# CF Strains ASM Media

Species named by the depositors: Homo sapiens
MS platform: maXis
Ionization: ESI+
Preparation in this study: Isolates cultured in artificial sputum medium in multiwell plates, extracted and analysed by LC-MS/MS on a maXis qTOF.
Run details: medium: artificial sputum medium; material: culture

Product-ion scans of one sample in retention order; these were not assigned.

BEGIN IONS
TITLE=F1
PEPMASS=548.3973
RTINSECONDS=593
202.1243 40
220.1292 29
225.1261 100
234.1467 37
243.1362 36
248.1283 54
278.1385 34
337.2535 41
355.2615 74
467.3841 58
END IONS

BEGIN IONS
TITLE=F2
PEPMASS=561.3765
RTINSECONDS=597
137.0959 10
151.1184 10
179.0690 10
237.1119 66
274.1090 10
282.2769 10
410.4098 10
449.2487 27
559.3781 29
561.3718 100
END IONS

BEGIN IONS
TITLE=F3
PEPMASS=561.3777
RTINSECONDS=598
112.1215 15
141.0199 14
177.0927 15
207.1063 14
237.1150 67
281.1427 17
282.2842 16
449.2504 21
559.3812 20
561.3776 100
END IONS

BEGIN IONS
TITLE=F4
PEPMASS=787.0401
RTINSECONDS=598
117.0901 26
184.0749 100
186.1265 17
215.1477 14
273.1861 18
605.5466 17
726.5768 16
783.5798 14
784.5903 30
785.4902 13
END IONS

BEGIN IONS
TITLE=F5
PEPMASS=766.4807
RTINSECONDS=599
117.0916 34
184.0748 90
283.1201 67
339.1782 38
627.5356 35
705.4572 37
762.5764 56
763.4545 59
764.4768 38
766.4781 100
END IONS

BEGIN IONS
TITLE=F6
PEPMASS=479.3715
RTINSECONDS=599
148.1108 16
167.0726 14
194.1200 14
208.0584 22
236.0570 24
237.0634 14
348.1742 14
417.2844 14
477.3283 19
479.3680 100
END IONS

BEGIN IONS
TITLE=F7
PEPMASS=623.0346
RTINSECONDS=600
234.1487 22
264.2675 68
265.2730 20
278.1424 21
455.9847 30
477.9909 44
540.0054 100
558.0176 29
621.4251 30
623.0331 89
END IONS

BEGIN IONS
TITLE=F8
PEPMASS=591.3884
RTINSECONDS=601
193.0501 30
264.1666 17
309.3284 17
310.3117 55
327.3430 17
341.3221 16
367.1369 21
479.2730 17
529.4004 17
591.3840 100
END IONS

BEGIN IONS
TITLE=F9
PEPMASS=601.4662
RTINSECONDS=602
79.0962 8
126.1069 9
216.0728 9
237.1088 8
309.1957 8
421.2521 24
422.2609 9
541.4492 8
599.4330 10
601.4664 100
END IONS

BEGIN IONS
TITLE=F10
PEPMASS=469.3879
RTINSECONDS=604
109.1049 9
283.2648 6
326.3125 6
340.1920 6
352.0219 5
361.2075 6
365.3866 6
382.3152 6
463.2501 6
469.3860 100
END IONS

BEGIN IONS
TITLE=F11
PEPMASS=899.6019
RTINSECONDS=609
208.9959 5
219.1765 45
220.1790 11
385.1701 6
406.1804 5
409.2389 5
411.1190 5
791.5798 5
897.5849 5
899.5997 100
END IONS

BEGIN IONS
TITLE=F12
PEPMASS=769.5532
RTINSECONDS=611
184.0767 24
332.1494 20
334.1667 100
335.1691 22
351.1663 14
352.1781 39
353.1797 21
408.2408 49
409.2438 16
421.2565 16
END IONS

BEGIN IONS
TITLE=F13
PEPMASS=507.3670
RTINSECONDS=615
121.1079 8
123.1332 8
131.0862 8
165.0541 12
193.0513 10
306.1271 8
395.2421 26
396.2422 11
505.3539 13
507.3658 100
END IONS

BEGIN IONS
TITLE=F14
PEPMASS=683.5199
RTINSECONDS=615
244.1330 12
251.0919 12
262.1464 14
288.1250 12
290.1416 19
306.1337 14
308.1504 100
309.1558 18
364.2124 11
516.3291 11
END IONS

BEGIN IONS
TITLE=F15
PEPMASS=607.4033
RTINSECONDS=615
207.0660 9
225.0806 29
308.1498 14
322.1656 20
381.1522 10
493.2789 32
495.2670 36
496.2660 20
551.3275 16
605.4037 100
END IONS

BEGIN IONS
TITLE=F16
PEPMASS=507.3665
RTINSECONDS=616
156.0305 7
172.1441 8
198.0756 7
211.0682 10
281.0993 7
393.2244 10
395.2440 16
505.3491 17
505.4478 8
507.3664 100
END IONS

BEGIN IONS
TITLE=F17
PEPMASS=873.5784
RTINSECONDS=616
184.0763 13
229.1477 10
508.1508 9
689.6342 10
793.5697 11
813.5528 25
814.5638 13
815.5691 10
871.6404 11
873.5760 100
END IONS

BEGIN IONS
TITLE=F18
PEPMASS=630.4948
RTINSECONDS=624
169.0489 56
177.0906 46
195.0662 49
221.0432 57
239.0575 75
240.0586 62
241.0726 87
521.3094 100
521.3921 41
630.5036 66
END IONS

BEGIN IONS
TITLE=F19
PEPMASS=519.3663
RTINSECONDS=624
189.1655 19
251.0479 17
295.1194 16
307.1108 34
363.1730 23
364.1735 20
407.2393 30
408.2489 11
419.2300 10
519.3663 100
END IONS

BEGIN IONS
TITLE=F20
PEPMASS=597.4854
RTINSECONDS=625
163.1132 25
190.1233 27
207.0691 19
262.1090 25
264.1248 100
313.1953 24
338.1945 23
488.3002 32
489.3129 25
595.4526 90
END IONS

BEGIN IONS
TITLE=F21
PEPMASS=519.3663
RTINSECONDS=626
250.1565 7
251.0495 12
307.1075 16
308.1089 12
363.1739 16
364.1736 7
407.2414 34
461.3639 9
517.3668 7
519.3639 100
END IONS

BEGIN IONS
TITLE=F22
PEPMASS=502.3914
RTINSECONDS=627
260.1312 38
261.1332 14
278.1332 22
372.2507 19
373.2588 18
390.2654 100
391.2640 23
457.2756 22
499.2765 19
502.3928 51
END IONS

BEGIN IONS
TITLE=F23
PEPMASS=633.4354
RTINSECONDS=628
177.0900 48
195.0627 26
255.1273 26
264.2681 65
328.2106 30
379.2821 29
521.3130 46
522.3176 48
523.3361 53
633.4360 100
END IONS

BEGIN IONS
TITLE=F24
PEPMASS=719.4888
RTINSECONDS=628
184.0739 83
233.1762 14
575.5134 14
576.5031 15
577.5180 100
578.5235 32
580.5392 20
716.5135 16
717.4933 17
719.4780 27
END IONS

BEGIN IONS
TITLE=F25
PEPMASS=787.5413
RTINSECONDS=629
164.0087 7
184.0740 100
347.1787 7
605.5507 13
689.6541 8
727.5281 10
785.5116 25
785.7310 6
786.0122 20
787.5430 61
END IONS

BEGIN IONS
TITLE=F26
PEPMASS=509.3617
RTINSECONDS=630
111.1134 10
123.1186 12
135.9855 10
256.2668 13
312.7953 10
320.1542 9
396.2816 10
397.2373 30
398.2444 15
509.3602 100
END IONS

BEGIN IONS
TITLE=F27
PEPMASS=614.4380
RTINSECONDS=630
175.0787 18
193.0495 13
195.0710 14
211.0584 20
217.0834 14
502.3147 29
503.3199 22
561.1011 11
573.3067 14
614.4388 100
END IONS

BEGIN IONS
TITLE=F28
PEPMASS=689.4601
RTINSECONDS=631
83.0876 12
97.0999 14
235.1297 12
306.2040 18
512.3575 15
577.3269 14
685.4451 11
686.4523 17
687.4593 18
689.4559 100
END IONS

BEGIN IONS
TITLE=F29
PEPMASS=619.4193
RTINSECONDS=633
264.2659 18
455.9906 11
477.9908 16
507.2928 28
540.0097 49
540.4547 11
558.0246 14
559.5240 11
616.5893 11
619.4167 100
END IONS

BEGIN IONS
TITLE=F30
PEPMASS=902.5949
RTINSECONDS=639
181.1416 17
261.8900 16
309.1375 24
407.1661 15
407.2784 16
480.2753 15
843.5799 16
898.6538 15
900.5846 39
902.5926 100
END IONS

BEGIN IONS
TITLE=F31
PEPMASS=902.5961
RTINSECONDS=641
115.0770 11
308.8212 10
406.1844 13
592.5024 11
712.2780 14
754.5307 10
842.5696 36
899.5961 20
900.5950 31
902.5900 100
END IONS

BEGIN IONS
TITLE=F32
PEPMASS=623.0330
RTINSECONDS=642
264.2702 53
265.2768 39
331.9533 43
393.9820 55
455.9953 46
475.9946 36
476.0242 38
540.0138 81
558.0091 39
623.0366 100
END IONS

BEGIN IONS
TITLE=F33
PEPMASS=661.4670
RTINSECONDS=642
216.1398 18
260.1325 32
324.1441 19
334.2070 19
380.2122 18
440.2363 30
508.3550 16
552.3516 100
659.6074 17
661.4683 45
END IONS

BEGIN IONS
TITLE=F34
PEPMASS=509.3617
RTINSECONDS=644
227.1242 8
245.1277 7
256.2564 12
283.1811 8
285.1126 8
286.1123 8
397.2371 43
398.2358 17
469.3309 9
509.3633 100
END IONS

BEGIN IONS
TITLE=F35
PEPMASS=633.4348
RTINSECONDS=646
264.2678 11
279.2339 8
282.2802 7
323.2883 8
409.1869 9
521.3094 30
522.3127 11
631.4053 12
631.5750 7
633.4332 100
END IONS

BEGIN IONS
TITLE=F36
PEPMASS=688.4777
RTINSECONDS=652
152.1512 14
351.3611 17
464.2242 25
549.4838 20
576.3492 28
617.5043 16
619.5369 20
685.4350 16
686.4384 15
688.4786 100
END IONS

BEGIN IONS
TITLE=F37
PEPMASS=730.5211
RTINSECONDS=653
157.1247 10
184.0737 41
255.0896 12
470.3398 8
591.5353 13
592.5382 14
618.3945 16
621.3649 8
728.5059 28
730.5209 100
END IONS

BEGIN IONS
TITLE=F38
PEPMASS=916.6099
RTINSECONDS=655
118.0884 11
184.0806 13
200.1176 10
378.1947 12
382.1736 12
474.2630 10
817.5570 12
857.5890 11
914.5918 20
916.6079 100
END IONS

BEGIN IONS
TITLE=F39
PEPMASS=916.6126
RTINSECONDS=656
222.1192 10
323.1567 8
360.1749 8
361.1841 11
365.1207 11
435.2644 9
546.3958 8
888.0624 8
914.6053 14
916.6114 100
END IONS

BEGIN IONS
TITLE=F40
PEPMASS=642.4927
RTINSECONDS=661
184.0629 30
193.0485 43
202.0750 40
211.0632 83
229.0730 100
230.0732 23
268.1909 30
296.1837 32
314.1982 39
640.4001 30
END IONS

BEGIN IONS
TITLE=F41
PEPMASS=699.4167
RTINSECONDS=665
123.1179 6
173.1680 5
184.0764 32
187.1301 6
213.1112 5
284.2693 5
371.2577 5
643.5206 5
696.6323 6
699.4146 100
END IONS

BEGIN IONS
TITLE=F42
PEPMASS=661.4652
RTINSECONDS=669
121.1036 11
249.1868 19
264.2797 11
277.1852 24
352.2568 10
477.3224 38
549.3396 15
550.3788 18
602.4415 11
661.4684 100
END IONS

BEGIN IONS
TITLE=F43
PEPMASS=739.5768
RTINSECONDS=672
164.0082 14
251.0922 12
269.1039 9
272.1293 10
290.1414 15
306.1323 14
308.1493 100
309.1559 17
324.1443 9
326.1616 14
END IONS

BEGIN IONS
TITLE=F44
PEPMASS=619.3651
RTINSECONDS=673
206.1170 16
262.2636 27
392.1088 16
393.9729 21
413.9809 22
476.0047 25
538.0060 20
540.0040 19
616.5718 32
619.3632 100
END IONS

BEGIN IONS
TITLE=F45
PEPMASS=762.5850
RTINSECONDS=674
100.0861 7
183.9992 7
184.0752 100
185.0802 8
258.1586 7
627.5179 7
650.4611 7
759.5780 9
760.4936 9
762.5822 17
END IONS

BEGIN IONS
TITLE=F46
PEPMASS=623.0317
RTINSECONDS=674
165.0559 71
211.0592 56
264.2684 68
290.9194 55
354.9462 73
477.9844 72
540.0089 78
558.0192 95
621.4191 75
623.0301 100
END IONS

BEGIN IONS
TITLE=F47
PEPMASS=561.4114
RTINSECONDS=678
282.2833 23
309.3317 22
310.3109 23
337.1648 39
449.2919 40
458.2693 20
515.3130 25
559.3815 71
559.5206 41
561.4150 100
END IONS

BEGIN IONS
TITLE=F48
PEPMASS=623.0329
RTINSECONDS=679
211.0563 53
262.2529 67
263.2606 46
265.2736 70
280.2682 45
477.9884 67
540.0152 48
619.3602 76
620.3781 91
623.0319 100
END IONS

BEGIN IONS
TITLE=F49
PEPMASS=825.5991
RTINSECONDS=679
334.1610 20
389.2038 34
409.2111 21
463.3013 22
477.3102 51
486.3502 63
653.4573 23
756.5535 21
822.7093 21
825.5975 100
END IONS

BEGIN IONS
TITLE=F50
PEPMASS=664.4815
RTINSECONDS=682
225.0779 68
227.0885 16
489.3164 20
549.3376 20
601.4441 26
602.4429 16
603.4587 29
661.4669 100
662.4670 92
664.4774 32
END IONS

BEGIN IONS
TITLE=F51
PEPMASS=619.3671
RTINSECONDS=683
167.9342 15
191.9545 16
247.2387 18
250.2470 16
380.2155 17
540.0073 29
616.5325 25
617.4082 16
617.5706 17
619.3681 100
END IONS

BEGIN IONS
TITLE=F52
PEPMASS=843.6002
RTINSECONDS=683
87.0465 35
99.0745 17
311.2432 18
649.4972 23
659.4982 20
761.6002 40
762.6663 18
783.5811 31
784.5903 33
843.6064 100
END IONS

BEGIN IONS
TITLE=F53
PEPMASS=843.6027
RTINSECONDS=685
229.1476 14
277.1353 14
278.1389 12
346.1788 17
537.3453 12
762.6008 13
783.5825 18
784.5848 33
840.4727 14
843.6055 100
END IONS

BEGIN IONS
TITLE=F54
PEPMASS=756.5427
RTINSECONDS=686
118.1018 13
147.9973 12
183.0681 12
184.0764 100
203.1335 11
320.1513 14
644.4238 14
753.5685 14
754.5703 21
756.5435 79
END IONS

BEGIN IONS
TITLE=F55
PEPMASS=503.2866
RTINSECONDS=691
86.1008 14
174.1478 16
216.2043 16
226.9685 10
372.2563 11
386.1856 11
457.3223 16
458.2781 17
459.2670 11
503.2851 100
END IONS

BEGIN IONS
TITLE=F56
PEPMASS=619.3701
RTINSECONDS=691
135.0047 17
188.0096 24
230.9993 20
240.0934 18
251.1681 19
264.2692 27
477.9969 17
540.0064 29
551.3323 25
619.3644 100
END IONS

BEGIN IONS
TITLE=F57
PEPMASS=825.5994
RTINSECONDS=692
157.1301 16
193.1936 15
345.2187 60
388.2507 34
389.2122 20
389.2515 20
390.2133 19
477.3216 16
823.5436 22
825.5962 100
END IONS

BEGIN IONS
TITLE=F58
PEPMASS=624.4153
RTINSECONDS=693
264.2731 15
292.3089 12
336.9624 13
439.2180 18
477.9924 24
495.2668 34
540.0137 24
541.0157 13
551.3298 17
622.0269 100
END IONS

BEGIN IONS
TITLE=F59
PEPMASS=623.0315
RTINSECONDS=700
205.1912 33
333.9471 44
393.9680 67
475.9890 34
477.9910 77
540.0081 100
541.0037 47
558.0118 89
620.3845 42
623.0318 95
END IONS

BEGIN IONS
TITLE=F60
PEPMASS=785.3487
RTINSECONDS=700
87.0476 11
87.1014 14
107.0496 22
149.0585 12
184.0744 100
340.1108 12
349.1591 13
415.1728 14
565.2242 16
719.0937 11
END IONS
